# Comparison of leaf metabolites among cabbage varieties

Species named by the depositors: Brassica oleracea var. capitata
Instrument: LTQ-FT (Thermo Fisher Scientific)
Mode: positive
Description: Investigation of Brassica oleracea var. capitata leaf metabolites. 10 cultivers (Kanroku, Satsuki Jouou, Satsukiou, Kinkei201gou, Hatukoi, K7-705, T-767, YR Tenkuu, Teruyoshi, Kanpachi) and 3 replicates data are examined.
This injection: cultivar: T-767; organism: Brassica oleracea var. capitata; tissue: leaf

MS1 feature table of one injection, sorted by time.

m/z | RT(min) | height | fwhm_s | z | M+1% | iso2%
380.032 | 4.87 | 1.5e4 | 34 | - | - | -
1123.717 | 4.87 | 1.4e4 | 13 | - | - | -
580.272 | 4.87 | 2.7e3 | 13 | - | - | -
1124.796 | 4.87 | 2.2e3 | 78 | - | - | -
1217.644 | 4.89 | 1.7e3 | 26 | - | - | -
309.004 | 4.92 | 3.9e4 | 8 | - | - | -
1116.058 | 4.92 | 7.7e3 | 16 | - | - | -
818.898 | 4.92 | 5.5e3 | 31 | - | - | -
223.577 | 4.92 | 2.6e3 | 24 | - | - | -
1119.692 | 4.92 | 1.8e3 | 12 | - | - | -
311.001 | 4.95 | 3.7e4 | 24 | 1 | 8 | 29
1361.764 | 4.95 | 2.4e4 | 16 | - | - | -
609.229 | 4.95 | 6.2e3 | 14 | - | - | -
307.989 | 4.95 | 5.8e3 | 8 | - | - | -
1217.517 | 4.95 | 3.6e3 | 47 | - | - | -
1280.558 | 4.95 | 2.9e3 | 18 | - | - | -
819.919 | 4.95 | 2.9e3 | 11 | - | - | -
609.325 | 4.95 | 2.5e3 | 13 | - | - | -
1234.553 | 4.95 | 2.0e3 | 20 | - | - | -
1114.520 | 4.98 | 5.0e3 | 20 | - | - | -
1119.647 | 4.98 | 1.7e3 | 24 | - | - | -
380.023 | 4.98 | 1.3e3 | 14 | - | - | -
309.004 | 5.00 | 3.8e4 | 11 | - | - | -
818.413 | 5.00 | 2.4e4 | 20 | - | - | -
540.612 | 5.00 | 1.7e4 | 8 | - | - | -
1124.722 | 5.00 | 9.9e3 | 11 | - | - | -
309.991 | 5.03 | 4.3e4 | 14 | - | - | -
235.176 | 5.03 | 2.9e4 | 42 | 1 | 14 | -
311.992 | 5.03 | 2.2e4 | 13 | - | - | -
380.032 | 5.03 | 1.8e4 | 9 | - | - | -
811.439 | 5.03 | 1.2e4 | 13 | - | - | -
1102.620 | 5.03 | 1.1e4 | 13 | - | - | -
1104.707 | 5.03 | 1.1e4 | 19 | - | - | -
1495.738 | 5.03 | 1.0e4 | 14 | - | - | -
579.270 | 5.03 | 9.3e3 | 19 | - | - | -
821.895 | 5.03 | 8.8e3 | 11 | - | - | -
818.370 | 5.03 | 8.2e3 | 9 | - | - | -
570.325 | 5.03 | 7.7e3 | 20 | - | - | -
611.262 | 5.03 | 7.0e3 | 14 | - | - | -
986.304 | 5.03 | 6.7e3 | 8 | - | - | -
